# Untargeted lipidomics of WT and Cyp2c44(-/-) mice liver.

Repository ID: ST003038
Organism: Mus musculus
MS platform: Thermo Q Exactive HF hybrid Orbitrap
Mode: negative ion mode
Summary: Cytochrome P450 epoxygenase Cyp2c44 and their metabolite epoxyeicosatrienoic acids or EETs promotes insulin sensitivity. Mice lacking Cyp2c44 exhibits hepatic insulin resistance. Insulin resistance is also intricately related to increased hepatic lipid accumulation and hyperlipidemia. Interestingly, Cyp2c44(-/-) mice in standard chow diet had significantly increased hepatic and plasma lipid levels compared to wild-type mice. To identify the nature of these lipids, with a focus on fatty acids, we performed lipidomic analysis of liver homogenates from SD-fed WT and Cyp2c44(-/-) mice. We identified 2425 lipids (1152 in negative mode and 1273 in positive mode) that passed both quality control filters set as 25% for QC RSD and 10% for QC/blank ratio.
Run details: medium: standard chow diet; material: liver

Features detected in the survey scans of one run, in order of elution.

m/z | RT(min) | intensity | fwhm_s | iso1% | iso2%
738.6630 | 9.47 | 9.7e5 | 7 | 44 | -
1521.9805 | 9.47 | 9.1e5 | 5 | 100 | 56
1545.9813 | 9.47 | 7.7e5 | 5 | 100 | 52
747.4798 | 9.47 | 7.7e5 | 5 | 43 | -
805.7633 | 9.47 | 6.2e5 | 5 | 63 | -
745.7450 | 9.47 | 4.8e5 | 9 | 59 | 23
757.7449 | 9.47 | 4.7e5 | 5 | 57 | -
929.8939 | 9.47 | 3.0e5 | 8 | 67 | -
1519.9640 | 9.47 | 2.5e5 | 7 | 83 | -
931.8665 | 9.47 | 2.5e5 | 8 | - | -
722.9724 | 9.47 | 2.3e5 | 7 | - | -
844.8226 | 9.47 | 1.3e5 | 9 | - | -
887.5594 | 9.47 | 1.3e5 | 9 | - | -
768.5491 | 9.47 | 1.3e5 | 5 | - | -
828.5745 | 9.47 | 1.2e5 | 5 | - | -
845.8362 | 9.47 | 1.2e5 | 7 | - | -
1465.9732 | 9.47 | 1.2e5 | 7 | - | -
773.7759 | 9.49 | 1.0e6 | 4 | 63 | -
859.8500 | 9.49 | 8.3e5 | 5 | 64 | 18
1433.9510 | 9.49 | 7.4e5 | 4 | - | -
870.7053 | 9.49 | 6.4e5 | 5 | - | -
980.7704 | 9.49 | 6.0e5 | 5 | - | -
775.7904 | 9.49 | 5.8e5 | 5 | 50 | -
857.8340 | 9.49 | 5.2e5 | 6 | 77 | -
889.8611 | 9.49 | 5.0e5 | 5 | 67 | -
786.6370 | 9.49 | 4.5e5 | 5 | - | -
875.8430 | 9.49 | 4.1e5 | 5 | 70 | -
915.8770 | 9.49 | 3.4e5 | 6 | 56 | -
903.8795 | 9.49 | 3.0e5 | 4 | - | -
1012.7726 | 9.49 | 2.9e5 | 8 | - | -
735.4789 | 9.49 | 2.7e5 | 5 | 103 | -
901.8591 | 9.49 | 2.5e5 | 15 | - | -
672.5896 | 9.49 | 2.5e5 | 6 | - | -
748.9856 | 9.49 | 1.7e5 | 5 | - | -
535.5462 | 9.49 | 1.6e5 | 7 | - | -
973.9169 | 9.49 | 1.4e5 | 11 | - | -
1038.7884 | 9.49 | 1.3e5 | 5 | - | -
1014.7862 | 9.49 | 1.3e5 | 5 | - | -
549.5621 | 9.49 | 1.3e5 | 6 | - | -
621.6225 | 9.49 | 1.3e5 | 4 | - | -
899.8838 | 9.49 | 1.1e5 | 5 | - | -
634.6101 | 9.51 | 8.7e5 | 5 | - | -
748.6078 | 9.51 | 6.0e5 | 5 | 41 | -
678.6414 | 9.51 | 4.0e5 | 3 | - | -
828.6507 | 9.51 | 3.6e5 | 3 | - | -
1369.9165 | 9.51 | 3.5e5 | 3 | - | -
1057.8052 | 9.51 | 2.6e5 | 6 | - | -
872.8533 | 9.51 | 2.6e5 | 5 | - | -
985.7493 | 9.51 | 1.7e5 | 3 | - | -
1041.7923 | 9.53 | 5.7e5 | 3 | 30 | -
710.4716 | 9.53 | 4.2e5 | 5 | 85 | -
1042.2924 | 9.53 | 3.4e5 | 3 | - | -
887.7248 | 9.53 | 3.3e5 | 6 | 59 | -
1447.6900 | 9.53 | 1.4e5 | 4 | 259 | -
361.9914 | 9.54 | 3.9e5 | 5 | - | -
1447.7537 | 9.54 | 3.8e5 | 5 | 79 | -
362.2421 | 9.54 | 3.2e5 | 5 | - | -
1449.1840 | 9.54 | 3.0e5 | 5 | - | -
362.0058 | 9.54 | 2.2e5 | 5 | - | -
362.2566 | 9.54 | 1.7e5 | 5 | - | -
1448.2411 | 9.54 | 1.5e5 | 4 | 205 | -
1048.2990 | 9.57 | 5.9e5 | 4 | 138 | -
736.4867 | 9.57 | 3.7e5 | 5 | 101 | -
1523.9956 | 9.57 | 3.3e5 | 4 | 104 | 64
1032.8024 | 9.57 | 1.3e5 | 4 | 73 | -
738.6618 | 9.59 | 1.3e6 | 4 | 44 | -
1435.9672 | 9.59 | 1.3e6 | 4 | 81 | 47
648.6257 | 9.59 | 1.2e6 | 4 | - | -
684.6085 | 9.59 | 1.2e6 | 4 | 44 | 32
831.8177 | 9.59 | 1.1e6 | 4 | 61 | 19
683.6403 | 9.59 | 1.0e6 | 4 | - | -
762.6224 | 9.59 | 7.2e5 | 4 | 54 | -
720.6506 | 9.59 | 5.6e5 | 5 | 48 | -
845.8352 | 9.59 | 5.3e5 | 4 | 58 | -
694.2824 | 9.59 | 4.1e5 | 4 | - | -
726.6637 | 9.59 | 3.8e5 | 4 | - | -
759.7591 | 9.59 | 3.4e5 | 4 | - | -
695.9749 | 9.59 | 3.3e5 | 4 | - | -
799.7915 | 9.59 | 3.0e5 | 5 | 52 | -
1409.9548 | 9.59 | 3.0e5 | 4 | 89 | -
1461.9773 | 9.59 | 2.4e5 | 7 | 86 | -
652.6243 | 9.59 | 2.3e5 | 5 | 42 | -
929.8882 | 9.59 | 1.8e5 | 8 | 79 | -
711.6284 | 9.59 | 1.4e5 | 4 | - | -
817.7985 | 9.59 | 1.2e5 | 4 | - | -
829.8034 | 9.59 | 1.2e5 | 9 | - | -
945.8846 | 9.59 | 1.0e5 | 7 | - | -
1045.9755 | 9.59 | 9.1e4 | 12 | - | -
847.8099 | 9.61 | 6.3e5 | 5 | 57 | -
773.7752 | 9.61 | 3.9e5 | 5 | - | -
899.8801 | 9.61 | 3.7e5 | 7 | 67 | -
787.7905 | 9.61 | 2.9e5 | 7 | 61 | 28
917.8871 | 9.61 | 2.2e5 | 7 | 58 | -
635.6339 | 9.61 | 2.0e5 | 7 | 49 | -
1451.1539 | 9.61 | 1.7e5 | 7 | - | -
663.6672 | 9.61 | 1.4e5 | 11 | - | -
973.9175 | 9.61 | 1.4e5 | 7 | - | -
775.7893 | 9.61 | 1.3e5 | 5 | - | -
987.9319 | 9.61 | 1.2e5 | 8 | 98 | -
1397.9504 | 9.63 | 1.4e6 | 5 | 79 | -
